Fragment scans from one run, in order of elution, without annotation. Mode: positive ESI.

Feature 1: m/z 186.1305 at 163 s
Strong | 75.025, 85.063, 107.055, 122.924, 125.984, 127.093, 144.001, 145.000, 145.097, 154.078, 157.994, 159.013, 162.060, 163.112, 163.959, 164.117, 166.078, 176.082, 180.031
Medium | 138.988, 141.094, 153.051, 168.986, 177.020, 184.128, 186.129

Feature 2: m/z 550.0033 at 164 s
Strong | 115.955, 121.954, 188.063, 239.087, 250.915, 283.165, 320.915, 337.101, 341.230, 375.895, 380.248, 393.179, 395.480, 442.977, 446.885, 453.973, 519.007, 519.497, 527.011, 531.477, 531.537, 531.619, 531.995, 540.516, 541.501
Medium | 358.812, 488.791, 509.519

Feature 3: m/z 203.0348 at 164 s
Strong | 84.959, 143.994, 169.092, 176.109
Medium | 101.956, 159.020, 160.981, 162.006, 180.011, 186.996

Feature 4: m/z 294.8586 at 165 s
Strong | 102.096, 123.117, 193.138, 294.855
Medium | 85.069, 115.037, 127.109, 128.111, 143.093, 160.077, 164.114, 173.114, 173.999, 185.163, 194.991, 202.105, 203.111, 207.054, 210.847, 223.823, 231.059, 232.833, 233.040, 236.008, 251.163, 254.915, 284.063, 285.045

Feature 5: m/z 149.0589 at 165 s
Strong | 85.069, 115.028, 132.004, 141.020, 149.058
Medium | 111.036

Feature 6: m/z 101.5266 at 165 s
Strong | 79.018, 88.023, 97.028
Medium | 83.976, 89.027, 90.999, 91.024
Weak | 88.069

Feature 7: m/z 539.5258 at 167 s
Strong | 150.968, 181.082, 215.055, 281.175, 286.039, 302.913, 306.943, 327.015, 335.004, 395.466, 395.994, 413.935, 442.914, 451.473, 454.926, 474.930, 480.495, 492.660, 498.486, 498.973, 499.988, 507.498, 509.999, 513.331, 516.497, 519.010, 519.497, 523.951

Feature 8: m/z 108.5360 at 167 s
Strong | 98.511
Medium | 89.509, 97.531, 107.022

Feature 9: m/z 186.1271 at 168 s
Strong | 120.980, 123.942, 125.984, 127.098, 143.993, 162.005, 163.110, 164.111, 168.113, 170.055, 181.124, 181.953
Medium | 161.969, 163.132, 164.866
Weak | 142.025

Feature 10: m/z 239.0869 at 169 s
Strong | 239.089
Medium | 95.085, 109.103, 119.099, 126.161, 160.022, 162.010, 179.044, 192.034, 197.097, 198.982, 210.071, 217.137, 221.225, 224.209
Weak | 178.149, 195.123, 197.019, 198.960, 218.008, 227.037, 229.078

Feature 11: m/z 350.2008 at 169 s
Strong | 90.975, 95.079, 102.089, 124.121, 145.053, 202.104, 210.028, 216.113, 218.980, 239.087, 243.146, 244.155, 245.150, 250.150, 263.167, 269.026, 291.193, 318.991
Medium | 123.116, 184.128, 188.180, 217.138, 228.108, 241.145, 250.035, 324.221, 325.106, 348.213

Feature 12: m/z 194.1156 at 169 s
Strong | 97.993, 132.996, 135.118, 135.963, 136.049, 149.093, 151.934, 159.003, 159.033, 172.944, 177.102, 194.116
Medium | 152.945, 189.007

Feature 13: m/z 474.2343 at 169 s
Strong | 203.048, 260.110, 474.233
Medium | 140.064, 159.023, 173.017, 215.065, 216.121, 258.917, 261.129, 267.057, 276.912, 286.140, 299.137, 303.173, 307.048, 321.018, 350.877, 352.936, 366.885, 371.143, 372.151, 414.263, 444.208, 445.193, 447.192, 456.259, 463.270

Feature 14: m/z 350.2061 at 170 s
Strong | 167.053, 202.107, 250.149, 291.702, 350.208
Medium | 99.044, 123.118, 123.136, 145.045, 205.006, 215.053, 216.122, 217.116, 227.193, 239.089, 243.137, 251.140, 256.145, 273.104, 273.180, 278.927, 285.942, 291.152, 309.037, 324.211, 327.023, 329.974, 333.286

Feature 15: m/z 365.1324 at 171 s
Strong | 151.892, 175.126, 202.096, 208.912, 209.036, 215.004, 216.119, 243.097, 266.067, 281.109, 285.163, 298.007, 304.958, 305.250, 309.107, 315.977, 317.198, 339.224, 349.308, 365.132
Medium | 84.959, 331.213

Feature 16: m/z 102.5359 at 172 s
Strong | 88.024, 97.027
Medium | 79.018, 81.010, 90.910, 91.028
Weak | 83.017, 84.970, 88.942, 91.117

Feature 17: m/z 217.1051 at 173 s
Strong | 217.102
Medium | 84.053, 97.029, 98.013, 111.044, 155.070, 156.984, 161.102, 167.140, 169.981, 170.999, 171.083, 173.080, 186.925, 187.112, 201.109
Weak | 178.948

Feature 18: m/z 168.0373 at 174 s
Strong | 82.027, 84.962, 85.964, 149.059, 155.047, 162.010
Medium | 88.955, 102.964, 143.994, 149.105, 150.919, 151.009, 151.092, 166.027
Weak | 125.982

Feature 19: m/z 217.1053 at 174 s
Strong | 105.032, 175.113, 217.108
Medium | 84.966, 89.056, 97.098, 107.102, 111.041, 112.088, 116.105, 133.931, 140.997, 153.090, 155.068, 169.208, 172.988, 182.161, 186.048, 199.088, 199.136, 201.147, 206.077, 213.009
Weak | 193.828, 194.072, 194.122, 194.185

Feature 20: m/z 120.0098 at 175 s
Strong | 97.024, 112.978, 120.007
Medium | 91.172
Weak | 96.289

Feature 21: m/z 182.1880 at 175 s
Strong | 141.956, 182.185
Medium | 97.969, 97.985, 109.059, 125.067, 139.035, 159.886, 159.966, 163.074, 165.080, 167.032, 172.090, 177.952

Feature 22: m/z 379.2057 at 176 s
Strong | 115.037, 143.093, 205.005, 217.072, 223.124, 250.160, 250.935, 259.013, 272.149, 295.083, 313.931, 342.277, 358.232, 379.209
Medium | 83.086, 173.064, 192.055, 193.134, 232.063, 236.127, 247.077, 250.076, 301.065, 313.195, 324.217, 331.221, 355.195, 363.311

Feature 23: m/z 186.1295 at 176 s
Strong | 95.085, 97.999, 105.930, 128.951, 143.997, 145.103, 146.967, 159.013, 162.032, 162.899, 163.107, 167.029, 169.120, 170.052, 181.126, 186.128
Medium | 96.047, 127.096, 139.002, 151.068, 162.007, 164.114, 164.134, 176.098

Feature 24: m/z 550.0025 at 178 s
Strong | 115.957, 132.971, 133.972, 292.895, 338.112, 342.906, 376.042, 386.764, 398.879, 436.341, 441.986, 442.483, 465.099, 483.096, 507.475, 509.985, 510.000, 510.493, 519.003, 519.511, 526.485, 526.988, 528.489, 530.021, 531.507, 532.518, 538.992, 540.519

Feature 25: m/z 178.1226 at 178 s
Strong | 98.990, 109.099, 119.050, 132.001, 159.088, 178.123
Medium | 93.066, 133.067, 159.967, 172.986

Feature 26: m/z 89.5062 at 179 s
Strong | 79.016

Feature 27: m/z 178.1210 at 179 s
Strong | 162.007, 178.125
Medium | 127.953, 131.004, 131.086, 136.007

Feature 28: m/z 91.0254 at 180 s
Strong | 79.018, 88.024

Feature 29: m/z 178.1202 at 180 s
Strong | 88.011, 119.048, 166.139, 175.005, 178.119
Medium | 125.830, 150.014, 150.987, 159.969, 163.028

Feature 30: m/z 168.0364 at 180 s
Strong | 84.958, 117.069, 125.979, 126.970, 143.996, 146.030, 152.042, 153.053, 168.040
Medium | 86.968, 98.952, 115.968, 144.954, 161.203, 162.005
Weak | 99.953

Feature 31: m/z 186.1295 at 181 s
Strong | 79.025, 89.045, 127.107, 136.961, 163.112, 166.065, 174.091
Medium | 84.959, 128.951, 143.996, 146.098, 159.012, 162.004, 163.976, 181.122

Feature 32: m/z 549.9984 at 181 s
Strong | 193.035, 343.112, 350.992, 415.955, 429.944, 451.477, 501.322, 509.999, 516.515, 519.001, 519.139, 519.497, 526.992, 531.985, 537.502, 540.521, 546.958
Medium | 132.007, 198.052, 210.039, 227.052, 322.973, 382.013, 405.985, 451.958, 520.494, 530.528, 531.009

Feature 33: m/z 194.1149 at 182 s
Strong | 132.005, 138.057, 158.079, 158.965, 165.027, 169.977, 173.098, 174.971, 194.117
Medium | 135.044, 152.952, 163.076

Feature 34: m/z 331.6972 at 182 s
Strong | 143.091, 149.034, 149.060, 202.110, 213.883, 221.038, 264.063, 265.892, 271.146, 278.160, 285.690
Medium | 85.062, 115.041, 123.118, 150.063, 181.218, 189.133, 212.861, 220.905, 242.127, 242.950, 261.126, 272.247, 291.967, 310.205, 313.174, 315.122, 321.214

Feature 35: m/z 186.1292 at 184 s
Strong | 103.053, 114.966, 117.013, 125.981, 135.155, 144.003, 145.104, 147.109, 151.993, 163.113, 167.107, 180.013, 181.124
Medium | 99.969, 108.914, 111.970, 121.071, 129.091, 146.959, 162.004, 163.031, 173.939

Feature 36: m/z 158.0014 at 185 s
Strong | 74.932, 113.058, 114.975, 117.052, 125.029, 125.049, 146.043, 146.069
Medium | 140.975, 141.093

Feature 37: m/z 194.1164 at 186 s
Strong | 83.048, 135.037, 194.117
Medium | 115.122, 147.054, 149.093, 151.981, 154.076, 157.048, 159.000, 169.987, 171.983, 176.122, 177.009, 181.778

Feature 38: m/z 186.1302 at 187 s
Strong | 162.000, 163.115, 186.130
Medium | 84.959, 99.136, 119.971, 123.074, 125.981, 143.995, 145.000, 145.057, 145.100, 159.005, 163.008, 164.109, 167.104, 170.049, 181.125
Weak | 163.158

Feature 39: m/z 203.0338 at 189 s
Strong | 132.973, 143.992, 155.104, 158.983, 162.009, 172.072, 187.148, 192.097
Medium | 114.092, 136.072, 145.002, 147.034, 167.138, 180.013, 182.978, 188.125, 189.043

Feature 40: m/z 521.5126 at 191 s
Strong | 150.965, 203.071, 388.890, 443.102, 451.502, 467.661, 487.557, 498.993, 507.495, 508.980, 519.279
Medium | 95.011, 228.906, 238.967, 247.918, 313.198, 314.149, 365.131, 377.902, 433.931, 434.681, 442.495, 452.926, 498.485, 505.175, 507.985, 508.146, 510.012

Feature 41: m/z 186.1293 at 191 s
Strong | 125.980, 127.079, 128.983, 149.102, 162.004, 163.113, 163.142, 180.022, 181.123, 181.955
Medium | 128.951, 140.994, 145.100, 145.930, 149.131, 159.020, 164.109, 165.001, 165.847, 186.128

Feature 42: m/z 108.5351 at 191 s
Strong | 87.003, 97.989
Medium | 87.077, 99.138

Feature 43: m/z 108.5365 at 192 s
Strong | 87.003, 97.033, 98.987

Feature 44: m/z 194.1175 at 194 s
Strong | 135.072, 151.979, 194.120
Medium | 97.989, 125.029, 135.056, 135.965, 136.076, 149.059, 150.009, 151.097, 151.131, 170.008, 177.020, 178.958, 184.082

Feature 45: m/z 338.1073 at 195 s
Strong | 82.029, 99.043, 149.022, 150.965, 151.887, 167.102, 275.022, 277.222, 279.089, 308.090, 311.200, 315.154, 323.230, 326.904, 329.154, 338.107
Medium | 177.878, 331.224
Weak | 83.879

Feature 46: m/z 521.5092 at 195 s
Strong | 498.500, 507.483, 507.497
Medium | 80.944, 215.053, 235.953, 248.927, 285.686, 307.177, 345.824, 360.410, 381.089, 407.044, 408.159, 418.798, 427.821, 432.512, 451.063, 473.072, 483.196, 498.992, 499.495, 501.002, 503.764, 504.309, 508.003, 509.474, 516.486

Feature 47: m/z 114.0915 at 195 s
Strong | 114.093
Medium | 112.256

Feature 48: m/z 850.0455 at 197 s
Strong | 227.927, 228.910, 235.998, 237.948, 243.928, 313.076, 360.954, 405.041, 439.986, 450.852, 490.129, 576.077, 598.974, 622.117, 636.946, 717.471, 722.202, 731.602, 759.347, 807.999, 808.086, 850.046
Medium | 375.961, 579.963, 614.929, 623.869, 657.982, 675.988

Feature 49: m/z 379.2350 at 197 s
Strong | 118.089, 123.114, 125.093, 193.131, 202.101, 292.909, 322.038, 344.188, 376.751, 377.246
Medium | 131.123, 229.117, 243.134, 253.135, 276.892, 279.053, 294.943, 307.191, 311.179, 318.924, 323.039, 331.210, 331.926, 339.235, 345.244, 349.018, 355.199, 373.206

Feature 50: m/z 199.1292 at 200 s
Strong | 183.148, 199.129
Medium | 128.989, 152.005, 158.975, 167.935, 174.971, 174.996, 176.977, 177.984, 180.077, 181.976, 183.177, 184.147, 186.998, 192.990
Weak | 165.062

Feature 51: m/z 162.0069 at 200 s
Strong | 95.091, 121.101, 138.988, 139.960, 139.976, 144.001, 150.075, 156.158, 162.007
Medium | 97.993, 145.071, 149.105

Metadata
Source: Homo sapiens
Mass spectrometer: maXis
Material: skin swab, pinky finger
Extract: ethanol-water (1:1)
Method: C18 reverse phase, ESI positive, maXis Impact HD
Project: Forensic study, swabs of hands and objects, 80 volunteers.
